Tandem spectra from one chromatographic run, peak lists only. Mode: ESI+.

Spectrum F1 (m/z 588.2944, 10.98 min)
229.133 42
273.123 66
273.159 53
288.147 281
289.151 69
301.155 999
302.158 170
588.294 435

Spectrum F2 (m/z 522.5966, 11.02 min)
506.361 60
522.595 999

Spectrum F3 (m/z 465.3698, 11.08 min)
465.371 999

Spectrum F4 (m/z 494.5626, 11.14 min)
242.247 94
242.285 59
256.282 78
270.278 55
270.319 106
414.415 78
480.456 66
494.564 999

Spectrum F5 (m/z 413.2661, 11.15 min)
301.142 108
413.264 999

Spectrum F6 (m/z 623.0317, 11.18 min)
148.122 297
252.936 140
264.269 439
269.934 245
285.956 155
288.187 238
289.947 245
309.955 184
311.950 159
329.966 140
331.960 142
351.963 282
371.962 179
393.969 280
413.972 533
415.970 199
455.983 302
475.987 476
477.993 382
540.007 999
541.010 459
558.015 393
623.031 754

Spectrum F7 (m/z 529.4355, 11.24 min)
137.058 79
147.116 42
177.055 43
191.107 63
432.362 61
458.398 999
459.404 271
460.404 60
527.418 66
529.435 459

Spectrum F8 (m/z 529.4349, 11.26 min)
191.107 125
232.132 49
432.356 161
458.399 999
459.403 235
460.409 113
472.415 83
527.414 109
527.470 62
529.435 620

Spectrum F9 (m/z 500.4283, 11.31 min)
439.400 121
452.379 143
481.413 524
482.414 275
498.435 159
498.491 161
500.428 999

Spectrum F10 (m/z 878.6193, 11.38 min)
252.270 372
253.273 121
264.268 999
265.269 300
272.256 143
273.259 75
282.280 75
355.275 55
506.496 149
518.492 236
519.492 133
520.499 105
536.502 517
537.503 225
538.513 79
554.513 234
555.516 103
860.604 201
861.600 72
878.617 124

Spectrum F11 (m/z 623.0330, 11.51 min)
206.968 284
236.240 368
250.250 174
264.269 930
287.943 168
288.932 166
289.939 255
290.929 363
291.946 171
309.954 386
310.935 313
331.960 273
332.929 174
333.943 166
351.959 205
393.970 470
413.967 468
415.968 310
455.985 326
475.996 181
477.985 247
540.005 631
541.012 347
558.017 181
604.598 423
605.604 307
620.371 289
620.486 216
621.415 197
623.030 999

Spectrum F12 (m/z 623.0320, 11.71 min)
137.133 164
236.234 280
237.244 184
252.269 223
254.244 322
264.270 479
265.269 376
274.934 263
282.282 280
329.961 223
331.954 309
352.956 179
393.974 525
394.021 243
394.972 187
413.975 275
415.967 162
455.982 268
475.997 378
477.983 405
478.998 196
494.000 253
540.004 999
558.018 400
586.597 233
604.599 896
605.609 395
620.384 201
623.030 921

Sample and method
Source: Homo sapiens
MS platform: maXis
Study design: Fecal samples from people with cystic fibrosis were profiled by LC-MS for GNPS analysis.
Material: feces
Clinical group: cystic fibrosis
Study: CF Fecal study
